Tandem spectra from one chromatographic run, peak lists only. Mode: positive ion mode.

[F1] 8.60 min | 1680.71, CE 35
peak|Peak m/z|rel. int. (%)
1|1586.27|100.0
2|1585.36|55.2
3|1490.85|40.0
4|1587.02|21.8
5|1471.57|19.1
6|1451.10|17.1
7|1547.85|13.9
8|1420.98|10.9
9|1494.77|8.6
10|1477.38|7.5
11|1543.70|7.4
12|1491.70|5.0
13|1284.73|4.5

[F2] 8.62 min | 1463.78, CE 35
peak|Peak m/z|rel. int. (%)
1|1368.58|100.0
2|1348.64|26.2
3|1202.73|19.0
4|1369.73|18.9
5|1260.80|16.4
6|1366.74|15.7
7|1108.83|14.8
8|1380.56|14.3
9|1275.74|10.5
10|1274.56|10.4
11|1293.46|9.1
12|1297.63|9.0
13|1349.78|8.1
14|1330.81|8.0
15|1386.98|6.2
16|1221.26|6.1
17|1403.97|5.5
18|1312.63|5.4
19|1273.82|4.8
20|1296.52|4.4
21|1417.15|4.3
22|1313.95|4.2

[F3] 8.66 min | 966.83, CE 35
peak|Peak m/z|rel. int. (%)
1|872.73|100.0
2|890.77|13.4
3|834.51|9.9
4|836.94|9.3
5|948.63|9.2
6|930.62|8.6
7|779.00|7.8
8|854.94|7.6
9|853.03|6.1
10|828.53|4.5
11|706.77|4.0
12|966.74|4.0
13|758.59|3.1
14|937.58|2.9
15|873.35|2.8
16|760.60|2.5
17|851.92|2.5
18|908.44|2.4
19|803.80|2.0
20|891.59|2.0
21|593.41|1.9
22|888.27|1.8

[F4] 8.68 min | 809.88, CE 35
peak|Peak m/z|rel. int. (%)
1|791.94|100.0
2|792.86|89.3
3|809.90|19.3
4|774.65|3.4
5|717.01|3.1
6|793.88|2.8
7|699.02|1.4
8|734.41|1.2

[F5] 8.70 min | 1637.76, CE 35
peak|Peak m/z|rel. int. (%)
1|1542.62|100.0
2|1543.82|26.1
3|1448.57|18.0
4|1449.62|9.9
5|1522.63|7.8
6|1391.12|5.0
7|1560.58|4.7
8|1540.55|3.9
9|1559.05|3.3
10|1406.96|2.7
11|1561.37|2.7
12|1377.48|2.6
13|1501.01|2.6
14|1304.78|2.3
15|1446.62|2.3
16|1170.55|2.0
17|1297.20|1.6
18|1409.25|1.6
19|1428.81|1.5
20|1393.68|1.5
21|1368.71|1.3
22|1577.31|1.1

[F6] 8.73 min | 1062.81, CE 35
peak|Peak m/z|rel. int. (%)
1|968.97|100.0
2|874.90|46.5
3|968.25|38.5
4|986.66|14.4
5|948.49|12.6
6|930.60|6.8
7|820.70|4.8
8|966.66|4.4
9|854.97|2.3
10|802.95|2.2
11|802.20|2.0
12|727.02|1.8
13|836.78|1.7
14|949.11|1.5
15|709.01|1.4
16|1004.23|1.4
17|910.65|1.3
18|742.89|1.3
19|987.34|1.2
20|896.38|1.2
21|985.58|1.2
22|636.66|1.0

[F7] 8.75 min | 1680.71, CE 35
peak|Peak m/z|rel. int. (%)
1|1585.64|100.0
2|1586.65|39.0
3|1492.93|28.5
4|1570.42|19.6
5|1565.82|19.0
6|1471.73|17.6
7|1580.63|15.3
8|1424.58|13.0
9|1492.30|12.4
10|1398.41|10.3
11|1584.62|9.0
12|1509.84|7.4
13|1603.24|7.1
14|1648.21|5.9

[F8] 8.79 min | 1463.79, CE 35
peak|Peak m/z|rel. int. (%)
1|1348.66|100.0
2|1368.76|88.6
3|1274.62|39.2
4|1180.72|20.7
5|1369.97|20.3
6|1386.61|16.7
7|1202.66|15.8
8|1444.39|14.9
9|1200.74|13.8
10|1235.07|13.8
11|1252.50|12.1
12|1387.62|11.9
13|1296.61|11.9
14|1201.96|10.1
15|1108.70|9.2
16|1331.57|8.2
17|1327.81|7.8
18|1366.80|7.4
19|1464.01|7.2
20|1275.66|7.0
21|1433.72|6.7
22|1131.57|6.6

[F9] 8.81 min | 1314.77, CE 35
peak|Peak m/z|rel. int. (%)
1|1220.90|100.0
2|1219.62|48.3
3|1238.59|30.5
4|1126.74|28.6
5|1220.28|17.8
6|1144.94|15.2
7|1054.97|11.3
8|1296.78|8.4
9|1200.17|8.1
10|1200.83|7.2
11|1088.10|6.7
12|1124.74|6.5
13|1237.29|6.4
14|1271.06|6.4
15|1032.70|6.2
16|1054.19|5.6
17|1232.05|5.6
18|1147.65|5.1
19|1066.97|5.0
20|1163.62|4.8
21|1240.14|4.7
22|960.73|4.7

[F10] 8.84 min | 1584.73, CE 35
peak|Peak m/z|rel. int. (%)
1|1490.71|100.0
2|1489.60|76.7
3|1396.83|61.6
4|1230.89|54.8
5|1324.41|42.8
6|1392.92|35.4
7|1508.88|28.4
8|1395.70|27.9
9|1469.71|27.2
10|1443.24|27.0
11|1564.76|24.1
12|1325.06|22.6
13|1417.95|20.8
14|1304.80|20.8
15|1470.86|14.6
16|1301.49|14.6
17|1488.75|14.5
18|1565.50|11.2
19|1488.12|9.4
20|1432.52|8.8
21|1250.74|8.4
22|1505.49|7.0

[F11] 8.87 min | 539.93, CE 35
peak|Peak m/z|rel. int. (%)
1|522.83|100.0
2|522.21|21.3
3|445.79|18.5
4|428.72|2.2
5|539.77|2.0
6|463.41|1.3

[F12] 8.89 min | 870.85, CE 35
peak|Peak m/z|rel. int. (%)
1|852.70|100.0
2|834.83|90.5
3|776.89|52.2
4|740.94|22.3
5|758.83|21.4
6|738.77|15.4
7|756.76|11.7
8|776.26|10.9
9|834.02|5.1
10|758.11|3.0
11|740.26|2.2
12|774.71|2.0
13|853.66|1.6
14|645.00|1.5
15|682.90|1.5
16|662.71|1.2
17|646.96|1.0

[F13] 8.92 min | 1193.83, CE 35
peak|Peak m/z|rel. int. (%)
1|1098.62|100.0
2|1099.62|52.0
3|953.29|17.1
4|1135.11|16.4
5|932.73|14.7
6|1079.14|14.5
7|1096.96|11.8
8|1027.02|11.0
9|1005.93|7.9
10|1004.81|7.8
11|1074.70|6.8
12|1122.10|6.6
13|1159.20|6.6
14|503.42|6.3
15|1035.37|5.8
16|1174.34|4.8
17|1116.47|4.8
18|1022.84|4.6
19|1060.93|4.4
20|1095.36|3.2
21|951.93|2.6
22|1100.28|2.5

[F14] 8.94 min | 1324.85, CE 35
peak|Peak m/z|rel. int. (%)
1|1230.66|100.0
2|1136.82|19.5
3|1248.80|10.8
4|1065.02|8.2
5|970.69|6.9
6|1249.72|5.7
7|1210.90|5.6
8|1248.05|5.4
9|1064.36|4.9
10|1266.38|2.9
11|1135.95|2.8
12|1154.57|2.2
13|1158.65|1.9
14|1172.63|1.9
15|1250.57|1.7
16|1155.34|1.4
17|1305.68|1.4
18|1042.33|1.4
19|1176.63|1.2

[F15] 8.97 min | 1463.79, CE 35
peak|Peak m/z|rel. int. (%)
1|1369.56|100.0
2|1368.58|91.0
3|1387.98|64.8
4|1126.48|48.1
5|1348.87|41.1
6|1366.18|32.3
7|1180.62|24.2
8|1274.74|23.7
9|1388.70|23.2
10|1367.78|22.5
11|1217.04|19.6
12|1370.17|17.9
13|1275.58|17.0
14|1200.62|16.1
15|1235.65|15.3
16|1384.84|14.7
17|1293.07|14.5
18|1350.09|13.8
19|1195.25|11.8
20|1107.76|11.2
21|1102.93|11.0
22|1220.86|10.7

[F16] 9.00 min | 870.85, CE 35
peak|Peak m/z|rel. int. (%)
1|852.73|100.0
2|834.76|86.3
3|776.77|60.9
4|758.67|23.9
5|740.91|22.5
6|738.95|13.3
7|756.93|8.3
8|756.23|2.9
9|738.33|2.7
10|870.56|1.9
11|774.74|1.8
12|682.77|1.5
13|794.72|1.3
14|647.01|1.3
15|664.65|1.1
16|644.98|1.1
17|871.24|1.0

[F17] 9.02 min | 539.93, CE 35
peak|Peak m/z|rel. int. (%)
1|522.95|100.0
2|522.29|20.4
3|445.99|13.4
4|445.39|4.9
5|539.79|4.1
6|428.73|2.2
7|463.46|1.5

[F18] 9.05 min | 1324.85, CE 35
peak|Peak m/z|rel. int. (%)
1|1230.72|100.0
2|1249.06|20.7
3|1136.87|20.6
4|1064.85|9.1
5|970.88|4.9
6|1229.40|4.1
7|1247.84|3.8
8|1210.77|3.5
9|1250.00|3.4
10|1158.93|2.8
11|1155.28|2.2
12|992.97|1.6
13|1245.57|1.5
14|1266.16|1.4
15|1082.72|1.2
16|1305.94|1.1
17|1042.58|1.0
18|1138.01|1.0

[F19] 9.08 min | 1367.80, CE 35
peak|Peak m/z|rel. int. (%)
1|1272.75|100.0
2|1178.79|23.6
3|1273.91|19.0
4|1252.80|12.0
5|1196.68|7.4
6|1290.54|5.9
7|1291.50|5.8
8|1106.82|5.8
9|1288.25|4.1
10|1179.78|3.7
11|1125.32|3.2
12|1124.59|3.1
13|1192.64|2.8
14|1293.00|1.9
15|1068.78|1.7
16|1156.93|1.6
17|1188.89|1.6
18|1180.93|1.5
19|1085.18|1.4
20|1030.71|1.4
21|1200.71|1.4
22|1219.50|1.3

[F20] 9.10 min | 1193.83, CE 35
peak|Peak m/z|rel. int. (%)
1|1098.85|100.0
2|1117.64|76.1
3|1078.57|49.8
4|1099.88|44.2
5|963.28|23.6
6|1110.95|23.0
7|965.12|19.5
8|1005.75|17.2
9|1146.78|14.5
10|1136.70|13.7
11|1079.29|13.0
12|1153.30|11.0
13|1096.70|10.9
14|930.06|10.4
15|1059.93|9.8
16|1118.96|8.5
17|932.89|7.6
18|950.55|7.3
19|1022.70|7.0
20|1175.41|6.9
21|1071.27|6.5
22|913.15|5.3

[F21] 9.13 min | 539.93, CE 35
peak|Peak m/z|rel. int. (%)
1|522.72|100.0
2|445.97|11.8
3|445.21|3.1
4|428.83|2.5
5|463.42|1.5

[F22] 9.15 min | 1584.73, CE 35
peak|Peak m/z|rel. int. (%)
1|1489.60|100.0
2|1490.76|62.8
3|1395.58|40.5
4|1488.59|25.6
5|1230.51|21.8
6|1504.18|19.8
7|1396.72|14.6
8|1508.58|12.0
9|1324.76|10.0
10|1409.63|8.9
11|1507.89|8.2
12|1406.99|7.4
13|1448.79|7.3
14|1469.99|6.4
15|1020.82|6.2
16|1418.42|6.2
17|1470.95|5.5
18|1428.05|4.2
19|1450.37|4.1
20|1319.94|4.1
21|1323.76|3.7
22|1228.92|3.6

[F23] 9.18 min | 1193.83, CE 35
peak|Peak m/z|rel. int. (%)
1|1100.02|100.0
2|1098.57|72.5
3|1117.49|69.6
4|1135.85|34.1
5|1079.25|32.8
6|713.19|29.5
7|1119.69|28.1
8|1175.77|28.0
9|1071.00|23.4
10|889.44|22.6
11|1099.33|22.4
12|1045.42|19.7
13|933.87|17.7
14|1118.17|15.8
15|1164.43|15.3
16|1050.97|15.2
17|1134.65|15.0
18|951.75|14.7
19|966.03|13.2
20|1108.91|12.9
21|857.51|12.5
22|1114.24|10.4

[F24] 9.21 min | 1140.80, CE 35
peak|Peak m/z|rel. int. (%)
1|1046.86|100.0
2|1008.63|38.0
3|990.80|33.9
4|1086.66|30.9
5|1045.92|29.9
6|1064.59|22.0
7|1065.21|19.9
8|1026.99|18.4
9|992.84|17.1
10|1104.64|16.1
11|1082.99|10.8
12|921.04|9.9
13|1045.05|8.9
14|915.16|8.9
15|1009.37|8.0
16|730.60|7.7
17|1062.96|7.1
18|1122.92|6.2
19|1024.63|4.6
20|1043.07|4.5
21|1103.80|4.4
22|1041.62|4.2

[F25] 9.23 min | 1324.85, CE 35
peak|Peak m/z|rel. int. (%)
1|1230.81|100.0
2|1136.88|26.9
3|1064.85|17.0
4|1248.85|16.3
5|1230.14|9.7
6|1248.06|9.6
7|970.86|9.1
8|1250.18|5.5
9|1210.85|5.4
10|1158.98|5.2
11|1154.69|3.3
12|1305.98|3.1
13|1247.09|3.0
14|898.80|2.6
15|1082.80|2.1
16|949.00|2.1
17|1266.67|1.5
18|1042.63|1.4
19|992.77|1.3
20|1158.11|1.2

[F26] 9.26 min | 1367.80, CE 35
peak|Peak m/z|rel. int. (%)
1|1272.78|100.0
2|1178.70|23.2
3|1252.60|22.0
4|1273.95|12.9
5|1290.42|8.8
6|1106.59|8.7
7|1291.13|6.2
8|1179.52|5.8
9|1196.69|4.6
10|1200.90|4.1
11|1197.75|3.2
12|1348.61|3.1
13|1337.75|2.9
14|1321.19|2.5
15|1309.04|2.5
16|1124.79|2.4
17|1293.11|2.1
18|1107.55|2.0
19|1087.87|2.0
20|1292.36|1.9
21|1141.11|1.8
22|1138.92|1.8

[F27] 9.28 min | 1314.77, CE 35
peak|Peak m/z|rel. int. (%)
1|1220.72|100.0
2|1219.89|52.2
3|1126.79|25.7
4|1219.12|18.6
5|1238.97|16.0
6|1238.27|15.9
7|1143.85|15.1
8|1054.80|14.4
9|1126.17|13.7
10|1084.86|8.4
11|1107.03|7.7
12|1032.78|7.5
13|1200.88|7.3
14|1030.87|7.0
15|1181.91|6.0
16|1255.48|5.3
17|960.07|5.1
18|1073.07|4.8
19|1237.10|4.8
20|1295.90|4.7
21|1235.87|4.6
22|1256.55|4.5

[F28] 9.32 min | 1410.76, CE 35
peak|Peak m/z|rel. int. (%)
1|1316.80|100.0
2|1315.87|39.3
3|1295.68|19.4
4|1150.61|18.1
5|1296.64|14.5
6|1244.82|11.5
7|1222.72|10.4
8|1201.65|8.5
9|1334.95|8.1
10|1353.03|7.4
11|1276.79|7.4
12|1336.18|7.1
13|1128.86|6.9
14|1149.67|6.5
15|1375.12|6.5
16|1094.36|5.9
17|1260.59|5.0
18|1240.87|4.5
19|1392.51|4.4
20|1274.78|4.2
21|1130.73|3.5
22|1202.57|3.3

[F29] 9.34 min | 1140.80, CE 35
peak|Peak m/z|rel. int. (%)
1|990.68|100.0
2|1046.88|94.1
3|1086.84|59.6
4|1046.08|43.0
5|1104.12|38.6
6|1064.92|31.0
7|1008.72|25.1
8|1064.17|22.6
9|880.75|19.3
10|1104.91|16.8
11|970.92|15.4
12|1026.81|13.3
13|899.32|13.0
14|932.87|11.1
15|952.76|9.8
16|974.92|9.7
17|914.43|9.3
18|916.62|8.9
19|787.70|8.9
20|972.68|8.8
21|860.86|7.3
22|1044.87|6.8

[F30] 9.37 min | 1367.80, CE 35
peak|Peak m/z|rel. int. (%)
1|1272.78|100.0
2|1178.65|35.0
3|1273.75|27.7
4|1252.86|22.1
5|1290.35|18.8
6|1272.17|13.3
7|1200.78|8.4
8|1179.59|8.0
9|1291.50|7.7
10|1196.56|7.3
11|1253.97|6.2
12|1180.22|4.8
13|1294.72|4.3
14|1225.78|3.6
15|919.88|3.5
16|1270.95|3.4
17|1106.32|2.6
18|1084.55|2.5
19|1199.75|2.2
20|1252.22|2.2
21|1307.45|2.1
22|1107.11|2.0

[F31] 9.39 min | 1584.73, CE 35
peak|Peak m/z|rel. int. (%)
1|1490.83|100.0
2|1489.55|57.4
3|1417.66|31.2
4|1490.17|19.5
5|1469.81|18.2
6|1418.71|18.1
7|1509.14|13.4
8|1248.70|9.3
9|1325.08|8.9
10|1395.81|8.8
11|1397.67|7.8
12|1396.55|7.8
13|1498.53|5.7
14|1564.69|5.1
15|1520.21|4.9
16|1491.44|4.6
17|1342.96|4.2
18|1411.42|3.5
19|1452.22|3.3
20|1360.85|2.7
21|1229.84|2.4

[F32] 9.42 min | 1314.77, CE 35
peak|Peak m/z|rel. int. (%)
1|1220.73|100.0
2|1238.49|21.0
3|1219.68|20.0
4|1126.94|9.5
5|1200.74|9.5
6|1237.23|8.7
7|1125.83|7.4
8|1295.92|5.1
9|1123.87|4.4
10|1077.09|3.8
11|960.88|3.7
12|959.22|3.6
13|1031.57|3.1
14|1165.25|2.9
15|1253.42|2.9
16|1032.87|2.6
17|1244.15|2.4
18|1052.66|2.3
19|938.81|2.3
20|1216.85|2.0
21|1199.85|1.9
22|1242.74|1.9

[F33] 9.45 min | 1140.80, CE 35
peak|Peak m/z|rel. int. (%)
1|990.89|100.0
2|1046.74|97.0
3|1008.79|71.1
4|1045.81|61.7
5|1064.43|45.8
6|1105.02|39.6
7|952.73|36.1
8|1086.66|34.8
9|1104.32|31.5
10|1026.24|24.2
11|896.91|18.1
12|990.28|13.7
13|1082.88|12.1
14|1010.76|11.3
15|1078.99|11.3
16|1125.76|8.4
17|1121.83|8.0
18|1007.47|6.3
19|973.73|5.7
20|1122.57|5.7
21|1065.19|5.1
22|1070.97|5.1

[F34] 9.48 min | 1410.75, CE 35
peak|Peak m/z|rel. int. (%)
1|1316.95|100.0
2|1295.86|57.5
3|1334.95|56.1
4|1316.05|43.1
5|1352.24|26.6
6|1222.59|26.2
7|1056.87|24.4
8|1382.93|23.7
9|1392.02|18.5
10|1000.65|18.4
11|1221.63|18.0
12|1334.08|16.1
13|1150.35|15.9
14|1204.49|13.1
15|1129.98|12.7
16|1276.53|11.5
17|1240.66|11.3
18|1149.47|11.2
19|1058.47|10.7
20|1055.72|10.2
21|1034.67|10.1
22|1377.61|10.0

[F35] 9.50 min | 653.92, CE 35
peak|Peak m/z|rel. int. (%)
1|558.81|100.0
2|539.90|59.2
3|538.86|30.5
4|639.28|26.8
5|559.77|22.8
6|588.95|18.7
7|615.01|16.8
8|522.50|13.7
9|486.98|12.6
10|636.17|12.2
11|557.22|12.0
12|637.06|9.6
13|569.13|8.7
14|594.99|8.5
15|577.84|6.8
16|575.79|5.4
17|576.92|4.9
18|653.78|4.9
19|575.16|4.6
20|523.18|4.6
21|393.29|4.5

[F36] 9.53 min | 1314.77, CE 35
peak|Peak m/z|rel. int. (%)
1|1220.76|100.0
2|1219.92|56.3
3|1238.47|27.2
4|1127.14|26.5
5|1126.29|24.3
6|1218.67|9.2
7|1143.58|8.4
8|1200.89|7.6
9|1295.87|6.4
10|978.32|6.1
11|1199.32|4.7
12|960.75|4.5
13|1221.49|4.3
14|1228.02|4.2
15|1067.47|4.0
16|1148.93|4.0
17|1051.19|3.9
18|1032.78|3.6
19|1167.13|3.0
20|1036.51|3.0
21|1239.09|2.8
22|940.83|2.8

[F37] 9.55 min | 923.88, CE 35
peak|Peak m/z|rel. int. (%)
1|809.01|100.0
2|829.24|44.9
3|886.81|35.6
4|827.82|33.0
5|846.89|32.8
6|830.02|32.0
7|756.57|31.7
8|696.86|21.5
9|905.95|21.3
10|821.17|19.9
11|847.90|19.9
12|791.74|18.0
13|920.48|17.5
14|904.65|15.3
15|790.89|14.7
16|603.28|12.9
17|865.34|12.7
18|828.56|12.6
19|809.98|12.2
20|792.85|10.3
21|702.09|10.1
22|785.66|9.6

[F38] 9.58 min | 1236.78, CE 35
peak|Peak m/z|rel. int. (%)
1|1142.85|100.0
2|1141.85|35.6
3|1104.71|26.4
4|1122.09|18.2
5|1160.72|17.0
6|1048.86|16.1
7|1217.03|13.7
8|992.71|11.3
9|860.79|10.3
10|1070.43|8.6
11|1122.83|8.4
12|990.68|8.2
13|976.90|7.8
14|1140.76|7.7
15|1159.73|6.1
16|1066.55|5.9
17|1161.56|4.2
18|1057.89|3.5
19|1199.58|3.0
20|1105.42|3.0
21|1044.46|2.8
22|995.62|2.7

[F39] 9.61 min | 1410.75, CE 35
peak|Peak m/z|rel. int. (%)
1|1316.71|100.0
2|1240.61|19.4
3|1315.73|19.4
4|1295.71|15.3
5|1280.93|13.6
6|1334.87|11.7
7|1056.91|11.3
8|1222.74|10.2
9|1335.69|9.4
10|1279.69|7.0
11|1296.47|6.8
12|1128.92|5.3
13|1008.45|5.3
14|1373.33|4.9
15|1127.74|4.7
16|890.78|4.6
17|1225.65|4.0
18|1333.32|4.0
19|1390.68|3.4
20|1148.85|3.2
21|1349.71|3.1
22|1186.72|3.0

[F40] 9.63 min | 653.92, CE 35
peak|Peak m/z|rel. int. (%)
1|539.93|100.0
2|559.08|30.7
3|557.38|28.2
4|560.01|16.0
5|636.07|15.4
6|393.88|12.7
7|577.17|12.0
8|612.88|11.3
9|570.80|10.1
10|596.47|9.6
11|522.70|8.8
12|607.23|6.9
13|556.61|6.2
14|516.18|4.9
15|340.11|4.8
16|569.49|4.3
17|654.02|4.2
18|611.23|3.7
19|636.75|3.3
20|490.79|3.3
21|446.20|3.1
22|433.08|2.8

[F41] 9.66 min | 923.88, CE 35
peak|Peak m/z|rel. int. (%)
1|829.71|100.0
2|828.83|96.1
3|904.91|78.3
4|905.96|62.9
5|827.02|42.0
6|809.98|27.6
7|808.36|25.9
8|846.72|25.5
9|887.87|19.0
10|906.58|16.3
11|661.23|15.9
12|876.30|15.8
13|886.65|15.8
14|809.02|15.4
15|757.99|15.1
16|754.76|12.6
17|790.87|12.3
18|736.04|11.7
19|817.37|11.5
20|697.07|10.9
21|793.28|10.5
22|603.00|8.8

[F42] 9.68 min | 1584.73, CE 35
peak|Peak m/z|rel. int. (%)
1|1490.66|100.0
2|1489.67|63.5
3|1395.66|38.4
4|1396.70|35.8
5|1324.65|19.3
6|1507.18|18.8
7|1319.78|14.3
8|1564.43|13.4
9|1418.69|12.1
10|1356.95|11.0
11|1566.99|10.7
12|1395.02|10.5
13|1526.18|9.6
14|1342.47|8.8
15|1155.10|7.9
16|1470.66|7.5
17|1414.73|7.3
18|1580.04|6.4
19|1508.60|4.9
20|1303.23|4.9
21|1448.57|4.3
22|1051.57|3.1

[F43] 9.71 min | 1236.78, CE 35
peak|Peak m/z|rel. int. (%)
1|1142.81|100.0
2|1122.37|33.9
3|1048.56|28.7
4|1161.46|21.9
5|1160.47|20.0
6|1010.45|19.4
7|1103.93|19.0
8|1086.50|18.5
9|977.02|17.2
10|1104.86|13.7
11|954.92|13.1
12|1049.22|12.9
13|1142.09|12.4
14|990.78|11.0
15|1028.84|10.4
16|992.94|9.3
17|645.01|8.4
18|1178.71|8.1
19|975.94|6.7
20|751.59|6.0
21|920.40|5.9
22|1011.18|5.7

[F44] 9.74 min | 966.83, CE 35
peak|Peak m/z|rel. int. (%)
1|872.76|100.0
2|779.07|7.9
3|890.71|7.0
4|948.71|5.7
5|930.72|5.4
6|834.87|5.3
7|852.58|4.7
8|742.82|3.8
9|854.62|3.8
10|740.91|3.1
11|889.89|3.0
12|853.19|2.9
13|964.40|2.5
14|873.46|2.4
15|836.82|2.4
16|796.44|1.8
17|644.98|1.3
18|923.57|1.3
19|934.37|1.2

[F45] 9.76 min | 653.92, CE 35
peak|Peak m/z|rel. int. (%)
1|636.03|100.0
2|539.53|97.9
3|559.43|75.7
4|540.25|57.7
5|558.73|44.4
6|522.43|41.0
7|560.17|40.9
8|465.50|36.8
9|556.43|28.2
10|576.36|23.3
11|577.91|21.5
12|488.10|19.1
13|523.09|18.8
14|634.83|12.3
15|594.57|11.7
16|541.30|10.6
17|531.35|10.5
18|592.94|10.5
19|391.35|8.6

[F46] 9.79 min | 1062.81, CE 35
peak|Peak m/z|rel. int. (%)
1|968.97|100.0
2|874.81|46.2
3|968.35|39.3
4|986.74|17.1
5|802.56|7.5
6|967.29|5.9
7|837.05|4.5
8|742.83|3.5
9|930.41|3.5
10|948.90|3.5
11|854.79|3.3
12|1004.67|3.0
13|820.88|2.8
14|896.84|2.6
15|931.10|2.5
16|948.04|2.2
17|987.78|1.8
18|760.72|1.8
19|965.50|1.5
20|873.76|1.5
21|910.68|1.4
22|800.78|1.3

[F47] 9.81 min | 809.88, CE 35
peak|Peak m/z|rel. int. (%)
1|791.90|100.0
2|792.79|95.4
3|809.94|18.5
4|716.91|4.0
5|774.86|3.1
6|793.81|1.6

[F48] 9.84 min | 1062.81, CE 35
peak|Peak m/z|rel. int. (%)
1|968.91|100.0
2|874.78|34.0
3|968.15|18.5
4|986.54|12.6
5|948.96|7.7
6|987.20|6.3
7|948.23|4.7
8|802.65|4.4
9|930.91|3.4
10|820.79|3.0
11|731.05|2.1
12|897.07|1.8
13|836.73|1.7
14|1004.85|1.6
15|872.29|1.6
16|708.81|1.3
17|761.18|1.3
18|909.35|1.3
19|673.18|1.2
20|872.99|1.2
21|778.56|1.1
22|892.61|1.1

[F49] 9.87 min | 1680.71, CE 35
peak|Peak m/z|rel. int. (%)
1|1585.29|100.0
2|1585.91|77.4
3|1586.54|71.3
4|1491.79|50.2
5|1420.73|22.0
6|1605.27|15.7
7|1503.53|14.9
8|1415.24|14.5
9|1565.89|13.7
10|1364.90|12.7
11|1337.79|10.3
12|1492.65|9.6
13|1419.44|9.3
14|1231.03|7.9
15|1621.07|6.3

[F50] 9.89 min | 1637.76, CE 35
peak|Peak m/z|rel. int. (%)
1|1542.76|100.0
2|1448.89|53.4
3|1560.60|29.0
4|1523.13|19.4
5|1543.87|16.4
6|1409.06|15.4
7|1372.69|8.5
8|1559.64|8.0
9|1290.94|6.5
10|1500.72|5.7
11|1449.81|5.3
12|1334.89|5.0
13|1354.86|4.5
14|1282.61|3.5
15|1541.43|2.4

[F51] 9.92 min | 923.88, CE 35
peak|Peak m/z|rel. int. (%)
1|828.95|100.0
2|829.75|78.9
3|904.75|61.9
4|808.88|40.6
5|905.66|34.7
6|886.55|31.8
7|887.74|18.0
8|790.69|16.0
9|826.25|15.3
10|791.61|13.7
11|848.52|13.4
12|697.02|13.3
13|580.63|12.4
14|847.37|12.1
15|845.76|10.7
16|869.68|10.0
17|802.28|9.8
18|736.16|9.0
19|906.66|8.4
20|810.25|7.7
21|663.13|7.3
22|592.12|7.2

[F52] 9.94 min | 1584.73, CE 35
peak|Peak m/z|rel. int. (%)
1|1490.80|100.0
2|1489.85|98.5
3|1396.69|41.5
4|1341.68|15.7
5|1395.89|15.7
6|1501.46|10.2
7|1414.84|9.9
8|1208.29|9.4
9|1319.98|8.7
10|1300.75|8.5
11|1507.19|8.3
12|1356.20|8.2
13|1339.46|7.6
14|1451.38|7.2
15|1346.61|6.1
16|1078.82|5.9
17|1375.11|4.4
18|1416.85|4.0
19|1508.66|3.9
20|1505.00|3.7
21|1224.95|3.6
22|1469.74|3.2

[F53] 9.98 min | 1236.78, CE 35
peak|Peak m/z|rel. int. (%)
1|1142.86|100.0
2|1141.82|36.2
3|1122.56|29.0
4|1048.84|21.3
5|1160.74|21.2
6|976.82|21.1
7|990.67|16.8
8|1178.72|16.1
9|1104.74|14.8
10|1135.09|14.6
11|1217.38|14.1
12|994.74|13.9
13|1066.74|10.8
14|1086.16|10.1
15|993.11|9.4
16|828.72|8.4
17|1194.98|8.0
18|1010.54|6.8
19|1159.59|6.7
20|1084.77|5.8
21|1120.82|5.6
22|1103.81|4.7

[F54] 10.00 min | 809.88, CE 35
peak|Peak m/z|rel. int. (%)
1|791.93|100.0
2|792.85|93.5
3|809.92|23.9
4|793.84|3.2
5|774.82|2.1
6|716.96|2.1
7|715.91|1.3
8|696.74|1.3

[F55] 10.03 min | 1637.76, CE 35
peak|Peak m/z|rel. int. (%)
1|1542.55|100.0
2|1543.71|28.1
3|1561.56|22.1
4|1448.94|21.7
5|1372.78|9.8
6|1560.42|9.7
7|1523.85|9.6
8|1448.34|8.0
9|1522.81|7.9
10|1564.97|6.3
11|1618.95|5.7
12|1557.58|5.0
13|1354.90|4.9
14|1377.65|4.3
15|1449.97|3.9
16|1374.26|3.1
17|1522.18|2.0
18|1468.55|2.0
19|1355.82|1.4

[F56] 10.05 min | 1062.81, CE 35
peak|Peak m/z|rel. int. (%)
1|968.65|100.0
2|874.91|32.5
3|986.75|13.1
4|948.71|6.3
5|896.74|3.9
6|820.69|3.7
7|802.71|3.0
8|893.01|2.9
9|930.60|2.9
10|836.83|2.6
11|892.01|2.4
12|985.86|2.3
13|979.00|2.0
14|819.76|1.8
15|1004.39|1.6
16|966.91|1.4
17|910.26|1.3
18|969.35|1.2
19|780.80|1.1
20|748.67|1.1
21|854.74|1.0

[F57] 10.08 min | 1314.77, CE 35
peak|Peak m/z|rel. int. (%)
1|1220.77|100.0
2|1219.71|26.2
3|1126.95|17.5
4|1124.83|13.7
5|1238.44|11.1
6|1200.71|9.4
7|1237.52|7.9
8|1179.20|7.4
9|1055.01|7.4
10|959.89|7.0
11|1218.82|6.9
12|1144.77|6.3
13|1126.15|5.6
14|1166.62|4.8
15|1032.90|4.7
16|1199.22|4.7
17|1199.90|4.0
18|1239.09|3.4
19|1031.96|3.3
20|1148.31|3.1
21|1064.96|3.0
22|1107.18|2.8

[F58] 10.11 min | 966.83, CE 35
peak|Peak m/z|rel. int. (%)
1|873.00|100.0
2|872.40|22.8
3|778.82|14.7
4|948.62|11.6
5|852.59|10.7
6|854.72|9.9
7|837.12|9.9
8|834.89|7.4
9|930.68|5.5
10|853.75|4.5
11|706.97|2.0
12|742.55|1.7
13|890.79|1.7
14|966.55|1.6
15|758.56|1.6
16|765.13|1.3
17|909.06|1.1
18|796.50|1.1
19|889.49|1.1
20|743.16|1.0

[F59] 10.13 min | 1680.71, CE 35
peak|Peak m/z|rel. int. (%)
1|1585.50|100.0
2|1602.53|45.3
3|1637.37|29.1
4|1586.52|26.9
5|1492.11|26.0
6|1591.27|24.8
7|1513.80|20.4
8|1620.62|20.1
9|1439.04|18.6
10|1492.83|15.5
11|1509.94|14.2
12|1491.14|13.6
13|1548.60|12.6
14|1563.78|12.2
15|1603.97|11.6
16|1084.17|10.6
17|1565.71|10.4
18|1616.52|9.9
19|1605.12|9.5
20|1332.74|8.8
21|1605.80|8.8
22|1419.71|7.2

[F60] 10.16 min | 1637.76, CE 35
peak|Peak m/z|rel. int. (%)
1|1542.71|100.0
2|1543.47|33.3
3|1448.85|26.8
4|1449.56|10.1
5|1561.13|10.0
6|1466.92|9.0
7|1539.74|7.9
8|1470.90|7.3
9|1261.00|5.9
10|1472.00|5.4
11|1561.90|5.0
12|1499.25|4.1
13|1596.33|3.4
14|1577.43|3.0
15|1564.86|2.8
16|1121.95|2.8
17|1560.37|2.6
18|1408.75|2.5
19|1126.74|1.8
20|1619.31|1.4
21|1522.89|1.2

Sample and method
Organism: Homo sapiens
Mass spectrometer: Thermo LTQ XL
This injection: fraction: gel slice L; material: sweat; method: gel loaded with 2ug_Protein; treatment: exercise on treadmill; chromatography: Reversed phase; Easy-Spray PepMap 50µm x 150µm, 100Å, 2µm
Dataset: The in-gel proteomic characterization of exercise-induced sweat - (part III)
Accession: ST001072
